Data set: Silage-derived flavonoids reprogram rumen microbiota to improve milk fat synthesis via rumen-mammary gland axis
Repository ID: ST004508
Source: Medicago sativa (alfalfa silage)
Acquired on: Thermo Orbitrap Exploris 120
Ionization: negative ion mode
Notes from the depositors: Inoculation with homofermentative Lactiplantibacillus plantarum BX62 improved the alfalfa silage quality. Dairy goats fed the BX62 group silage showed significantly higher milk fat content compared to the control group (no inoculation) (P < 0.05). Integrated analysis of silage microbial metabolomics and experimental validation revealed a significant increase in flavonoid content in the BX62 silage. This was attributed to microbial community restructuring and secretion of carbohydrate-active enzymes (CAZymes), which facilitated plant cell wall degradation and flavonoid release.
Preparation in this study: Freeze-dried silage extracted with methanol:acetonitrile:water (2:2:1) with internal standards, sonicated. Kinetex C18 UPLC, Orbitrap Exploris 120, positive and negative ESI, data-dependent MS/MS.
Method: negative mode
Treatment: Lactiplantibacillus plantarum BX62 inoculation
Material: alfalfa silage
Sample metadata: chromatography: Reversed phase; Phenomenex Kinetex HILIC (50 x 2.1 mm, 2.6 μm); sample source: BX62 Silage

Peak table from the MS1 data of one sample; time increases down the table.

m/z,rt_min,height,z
529.2411,4.20,2.1e6,2
355.2110,4.20,1.4e6,-
1027.4681,4.20,1.3e6,1
458.2896,4.20,1.2e6,-
357.1211,4.20,1.0e6,-
959.6069,4.20,9.9e5,-
520.2401,4.21,7.2e6,2
621.4348,4.21,7.1e6,1
449.2528,4.21,5.4e6,1
623.4505,4.21,4.3e6,1
498.2455,4.21,4.0e6,-
283.2631,4.21,3.3e6,-
329.1382,4.21,2.4e6,1
383.2424,4.21,2.3e6,-
283.0408,4.21,2.0e6,-
323.2213,4.21,1.8e6,-
635.4145,4.21,1.6e6,1
357.1695,4.21,1.3e6,-
134.8940,4.21,1.1e6,-
165.1278,4.21,1.0e6,-
476.2316,4.21,9.7e5,-
693.3469,4.21,2.2e6,1
393.2228,4.21,1.8e6,-
367.1927,4.21,1.0e6,2
457.1886,4.23,3.9e6,1
345.1973,4.23,2.9e6,2
269.1748,4.23,2.9e6,1
357.2631,4.23,2.4e6,1
498.7469,4.23,2.3e6,-
533.3832,4.23,2.1e6,1
631.3253,4.23,1.7e6,1
361.1769,4.23,1.7e6,-
485.7394,4.23,1.5e6,-
705.3827,4.23,1.5e6,1
257.1747,4.23,1.4e6,-
865.4194,4.23,1.3e6,1
197.0964,4.23,3.2e6,-
353.2319,4.23,3.1e6,1
265.1799,4.23,1.6e6,-
383.2786,4.23,1.2e6,-
609.2448,4.23,1.1e6,2
235.1694,4.23,9.6e5,-
455.1576,4.24,4.9e6,1
255.2319,4.24,3.5e6,-
554.3681,4.24,3.2e6,1
617.4034,4.24,1.9e6,1
393.2399,4.24,1.2e6,-
581.4039,4.24,1.2e6,1
209.1174,4.25,6.6e6,1
417.2846,4.25,6.4e6,1
343.1666,4.25,5.8e6,1
527.3494,4.25,4.4e6,1
551.3936,4.25,3.9e6,1
293.2111,4.25,2.4e6,1
615.3883,4.25,1.7e6,-
397.2216,4.25,1.7e6,-
389.1931,4.25,1.1e6,-
339.2162,4.25,6.2e6,1
289.1798,4.25,4.2e6,1
395.2401,4.25,2.1e6,-
625.4663,4.25,1.9e6,1
408.2738,4.25,1.5e6,1
425.7180,4.25,1.5e6,2
370.1856,4.25,1.2e6,-
410.2898,4.25,1.1e6,-
797.4665,4.25,1.0e6,-
259.0601,4.26,5.5e6,1
627.4820,4.26,5.1e6,1
491.2558,4.26,4.0e6,2
427.2683,4.26,1.7e6,1
1027.5125,4.26,1.6e6,1
895.4332,4.26,1.4e6,1
243.1955,4.26,1.0e6,-
476.2504,4.26,9.6e5,-
425.2508,4.26,9.6e5,-
376.2325,4.26,5.2e6,1
397.2578,4.26,5.0e6,1
470.0825,4.26,1.5e6,1
187.1331,4.26,1.0e6,-
435.2737,4.26,9.7e5,-
485.3257,4.27,4.1e6,1
213.1487,4.27,3.8e6,-
72.3796,4.27,2.3e6,-
559.3623,4.27,2.2e6,1
331.1539,4.27,1.5e6,-
513.2515,4.27,1.3e6,2
391.2240,4.28,4.7e6,1
953.4705,4.28,4.5e6,1
101.2786,4.28,2.0e6,-
983.5194,4.28,1.6e6,-
969.5069,4.28,1.4e6,2
515.3729,4.28,1.2e6,-
507.2656,4.28,9.5e5,-
425.2162,4.28,2.8e6,-
104.7244,4.29,1.9e6,-
425.1470,4.29,1.6e6,-
909.4829,4.29,1.4e6,1
975.4686,4.29,1.0e6,1
407.2544,4.29,9.8e5,-
469.0793,4.30,6.5e6,-
